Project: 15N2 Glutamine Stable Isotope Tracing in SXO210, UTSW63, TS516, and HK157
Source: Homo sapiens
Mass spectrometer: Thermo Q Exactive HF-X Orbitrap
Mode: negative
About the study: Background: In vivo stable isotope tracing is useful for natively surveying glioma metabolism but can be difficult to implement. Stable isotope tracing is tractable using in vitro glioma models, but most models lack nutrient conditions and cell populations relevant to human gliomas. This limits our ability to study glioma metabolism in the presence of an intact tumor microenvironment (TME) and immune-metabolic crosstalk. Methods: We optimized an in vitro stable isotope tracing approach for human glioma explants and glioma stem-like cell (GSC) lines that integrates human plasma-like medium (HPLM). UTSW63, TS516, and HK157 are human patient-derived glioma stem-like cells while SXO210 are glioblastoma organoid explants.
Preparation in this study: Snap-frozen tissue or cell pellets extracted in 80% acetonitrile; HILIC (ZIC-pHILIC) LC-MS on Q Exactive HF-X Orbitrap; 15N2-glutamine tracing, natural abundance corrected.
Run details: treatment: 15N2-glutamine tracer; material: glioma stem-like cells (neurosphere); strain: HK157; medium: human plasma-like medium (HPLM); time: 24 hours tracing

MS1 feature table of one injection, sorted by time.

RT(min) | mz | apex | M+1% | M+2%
8.63 | 189.053 | 5.5e5 | 6 | -
8.63 | 145.050 | 2.0e5 | - | -
8.63 | 165.058 | 9.1e4 | - | -
8.63 | 141.020 | 8.3e4 | - | -
8.63 | 140.042 | 6.8e4 | - | -
8.63 | 272.883 | 4.6e4 | - | -
8.63 | 217.083 | 4.4e4 | - | -
8.63 | 311.000 | 3.9e4 | - | -
8.63 | 333.971 | 3.9e4 | - | -
8.63 | 243.062 | 3.8e4 | - | -
8.63 | 237.091 | 3.8e4 | - | -
8.63 | 470.049 | 3.2e4 | - | -
8.63 | 78.972 | 3.2e4 | - | -
8.63 | 492.031 | 3.2e4 | - | -
8.65 | 261.072 | 6.0e5 | 12 | -
8.65 | 217.989 | 1.9e5 | - | -
8.65 | 235.953 | 1.5e5 | - | -
8.65 | 295.966 | 1.2e5 | - | -
8.65 | 197.970 | 1.2e5 | - | -
8.65 | 304.018 | 1.2e5 | - | -
8.65 | 275.125 | 1.1e5 | - | -
8.65 | 176.010 | 8.8e4 | - | -
8.65 | 258.038 | 8.3e4 | - | -
8.65 | 319.992 | 7.6e4 | - | -
8.65 | 262.070 | 7.2e4 | - | -
8.65 | 144.066 | 7.2e4 | - | -
8.65 | 99.045 | 6.6e4 | - | -
8.65 | 161.993 | 6.6e4 | - | -
8.65 | 321.962 | 5.4e4 | - | -
8.65 | 288.909 | 5.0e4 | - | -
8.65 | 439.951 | 4.8e4 | - | -
8.65 | 165.023 | 3.9e4 | - | -
8.65 | 78.946 | 3.4e4 | - | -
8.65 | 346.976 | 3.1e4 | - | -
8.67 | 222.015 | 5.4e5 | - | -
8.67 | 303.012 | 2.2e5 | - | -
8.67 | 341.973 | 2.0e5 | - | -
8.67 | 134.046 | 1.3e5 | - | -
8.67 | 357.948 | 1.0e5 | - | -
8.67 | 318.986 | 8.8e4 | - | -
8.67 | 243.996 | 7.7e4 | - | -
8.67 | 281.030 | 7.7e4 | - | -
8.67 | 385.015 | 4.7e4 | - | -
8.67 | 403.911 | 4.7e4 | - | -
8.67 | 300.049 | 4.1e4 | - | -
8.67 | 142.016 | 3.7e4 | - | -
8.67 | 169.001 | 3.5e4 | - | -
8.69 | 174.040 | 3.2e5 | - | -
8.69 | 237.055 | 1.8e5 | - | -
8.69 | 237.988 | 1.5e5 | - | -
8.69 | 134.047 | 8.2e4 | - | -
8.69 | 320.075 | 7.9e4 | - | -
8.69 | 423.977 | 7.0e4 | - | -
8.69 | 259.970 | 6.8e4 | - | -
8.69 | 356.898 | 5.9e4 | - | -
8.69 | 253.050 | 5.3e4 | - | -
8.69 | 93.034 | 4.5e4 | - | -
8.69 | 157.050 | 4.5e4 | - | -
8.69 | 141.048 | 3.4e4 | - | -
8.69 | 146.987 | 3.4e4 | - | -
8.69 | 184.938 | 3.3e4 | - | -
8.69 | 382.100 | 3.2e4 | - | -
8.69 | 138.987 | 3.1e4 | - | -
8.71 | 208.065 | 8.4e4 | - | -
8.71 | 218.032 | 5.6e4 | - | -
8.71 | 101.042 | 4.0e4 | - | -
8.71 | 197.958 | 3.9e4 | - | -
8.71 | 154.966 | 3.7e4 | - | -
8.71 | 137.024 | 3.6e4 | - | -
8.73 | 175.037 | 6.4e5 | - | -
8.73 | 183.016 | 4.1e5 | - | -
8.73 | 113.024 | 1.7e5 | - | -
8.73 | 326.000 | 1.2e5 | - | -
8.73 | 168.948 | 1.2e5 | - | -
8.73 | 182.021 | 7.8e4 | - | -
8.73 | 126.031 | 7.0e4 | - | -
8.73 | 384.986 | 5.3e4 | - | -
8.73 | 120.035 | 3.5e4 | - | -
8.73 | 132.946 | 3.5e4 | - | -
8.73 | 199.967 | 3.3e4 | - | -
8.75 | 361.007 | 6.1e5 | 9 | -
8.75 | 282.033 | 3.2e5 | - | -
8.75 | 360.011 | 1.6e5 | - | -
8.75 | 359.119 | 1.4e5 | - | -
8.75 | 242.051 | 1.1e5 | - | -
8.75 | 341.999 | 1.1e5 | - | -
8.75 | 284.029 | 6.8e4 | - | -
8.75 | 266.088 | 6.7e4 | - | -
8.75 | 121.004 | 6.1e4 | - | -
8.75 | 97.029 | 6.0e4 | - | -
8.75 | 408.003 | 5.1e4 | - | -
8.75 | 274.104 | 4.9e4 | - | -
8.75 | 299.015 | 4.5e4 | - | -
8.75 | 241.217 | 4.2e4 | - | -
8.75 | 101.079 | 4.2e4 | - | -
8.75 | 171.066 | 4.0e4 | - | -
8.75 | 263.012 | 3.8e4 | - | -
8.75 | 80.917 | 3.3e4 | - | -
8.77 | 87.009 | 6.1e5 | - | -
8.77 | 261.059 | 3.7e5 | - | -
